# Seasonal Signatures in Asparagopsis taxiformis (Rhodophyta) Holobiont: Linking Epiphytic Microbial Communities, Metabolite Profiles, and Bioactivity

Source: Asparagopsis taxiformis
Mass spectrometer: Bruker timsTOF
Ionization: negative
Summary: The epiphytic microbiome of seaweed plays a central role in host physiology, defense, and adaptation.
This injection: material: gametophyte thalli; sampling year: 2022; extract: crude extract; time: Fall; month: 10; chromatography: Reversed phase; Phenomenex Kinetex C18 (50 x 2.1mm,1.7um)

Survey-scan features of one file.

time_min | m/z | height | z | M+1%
7.51 | 288.888 | 1.5e3 | - | -
7.55 | 719.368 | 2.2e3 | - | -
7.57 | 392.856 | 1.9e3 | - | -
7.58 | 313.239 | 1.3e3 | - | -
7.69 | 138.911 | 1.2e3 | - | -
7.71 | 367.163 | 1.1e3 | - | -
7.72 | 251.202 | 2.0e3 | - | -
7.78 | 665.354 | 1.8e3 | - | -
7.78 | 468.290 | 1.2e3 | - | -
7.87 | 116.973 | 1.4e3 | - | -
7.89 | 246.942 | 1.4e3 | - | -
7.91 | 288.889 | 1.2e3 | - | -
7.94 | 180.926 | 2.0e3 | - | -
8.00 | 118.952 | 2.1e3 | - | -
8.07 | 419.152 | 1.7e3 | - | -
8.07 | 367.164 | 1.4e3 | - | -
8.07 | 312.291 | 1.2e3 | - | -
8.16 | 449.224 | 1.9e3 | - | -
8.27 | 221.155 | 1.2e3 | - | -
8.29 | 443.142 | 2.2e3 | - | -
8.36 | 345.283 | 1.6e3 | - | -
8.38 | 535.212 | 1.8e3 | - | -
8.46 | 511.328 | 1.8e3 | - | -
8.49 | 864.654 | 1.5e3 | - | -
8.51 | 156.955 | 1.6e3 | - | -
8.55 | 487.203 | 1.5e3 | - | -
8.57 | 327.180 | 2.1e3 | - | -
8.59 | 433.333 | 2.2e3 | - | -
8.59 | 511.252 | 1.3e3 | - | -
8.75 | 522.383 | 2.0e3 | - | -
8.75 | 443.142 | 1.1e3 | - | -
8.78 | 365.219 | 1.9e3 | - | -
8.78 | 844.679 | 1.5e3 | - | -
8.80 | 534.381 | 2.0e3 | - | -
8.85 | 368.318 | 1.5e3 | - | -
8.87 | 487.198 | 1.4e3 | - | -
8.94 | 411.259 | 1.7e3 | - | -
8.96 | 355.322 | 1.3e3 | - | -
8.99 | 525.212 | 1.2e3 | - | -
9.01 | 367.163 | 1.7e3 | - | -
9.01 | 855.493 | 1.7e3 | - | -
9.01 | 523.216 | 1.6e3 | - | -
9.06 | 521.220 | 1.9e3 | - | -
9.06 | 425.186 | 1.7e3 | - | -
9.09 | 116.973 | 1.8e3 | - | -
9.09 | 489.192 | 1.3e3 | - | -
9.09 | 666.241 | 1.3e3 | - | -
9.12 | 411.170 | 1.9e3 | - | -
9.12 | 331.268 | 1.6e3 | - | -
9.12 | 345.283 | 1.2e3 | - | -
9.15 | 888.677 | 1.6e3 | - | -
9.18 | 339.207 | 1.7e3 | - | -
9.24 | 357.320 | 1.7e3 | - | -
9.24 | 857.507 | 1.4e3 | - | -
9.24 | 475.254 | 1.2e3 | - | -
9.27 | 470.261 | 1.4e3 | - | -
9.30 | 221.155 | 2.1e3 | - | -
9.35 | 345.016 | 2.2e3 | - | -
9.38 | 577.415 | 2.3e3 | - | -
9.38 | 679.280 | 1.6e3 | - | -
9.38 | 473.281 | 1.3e3 | - | -
9.38 | 643.574 | 1.2e3 | - | -
9.41 | 667.307 | 1.8e3 | - | -
9.44 | 714.581 | 2.2e3 | - | -
9.44 | 678.605 | 1.9e3 | - | -
9.44 | 599.545 | 1.8e3 | - | -
9.44 | 471.273 | 1.2e3 | - | -
9.47 | 555.390 | 1.8e3 | - | -
9.47 | 485.458 | 1.6e3 | - | -
9.52 | 301.217 | 1.2e3 | - | -
9.55 | 652.287 | 2.1e3 | - | -
9.55 | 488.258 | 1.6e3 | - | -
9.61 | 328.287 | 2.2e3 | - | -
9.70 | 785.541 | 2.2e3 | - | -
9.73 | 565.246 | 1.3e3 | - | -
9.76 | 220.147 | 1.6e3 | - | -
9.79 | 457.259 | 1.4e3 | - | -
9.81 | 563.249 | 2.3e3 | - | -
9.84 | 791.580 | 1.9e3 | - | -
9.87 | 411.258 | 1.4e3 | - | -
9.90 | 666.539 | 1.7e3 | - | -
9.93 | 475.322 | 1.9e3 | - | -
9.97 | 560.279 | 1.9e3 | - | -
9.97 | 729.552 | 1.6e3 | - | -
10.00 | 620.297 | 1.6e3 | - | -
10.00 | 471.273 | 1.4e3 | - | -
10.03 | 435.297 | 1.9e3 | - | -
10.06 | 421.281 | 1.9e3 | - | -
10.09 | 625.506 | 2.1e3 | - | -
10.09 | 879.641 | 1.4e3 | - | -
10.12 | 653.536 | 1.3e3 | - | -
10.18 | 887.665 | 2.0e3 | - | -
10.18 | 655.511 | 1.3e3 | - | -
10.21 | 734.310 | 2.2e3 | - | -
10.21 | 456.271 | 2.2e3 | - | -
10.24 | 154.948 | 1.8e3 | - | -
10.24 | 134.865 | 1.3e3 | - | -
10.24 | 218.831 | 1.2e3 | - | -
10.27 | 135.895 | 1.2e3 | - | -
10.31 | 366.268 | 1.5e3 | - | -
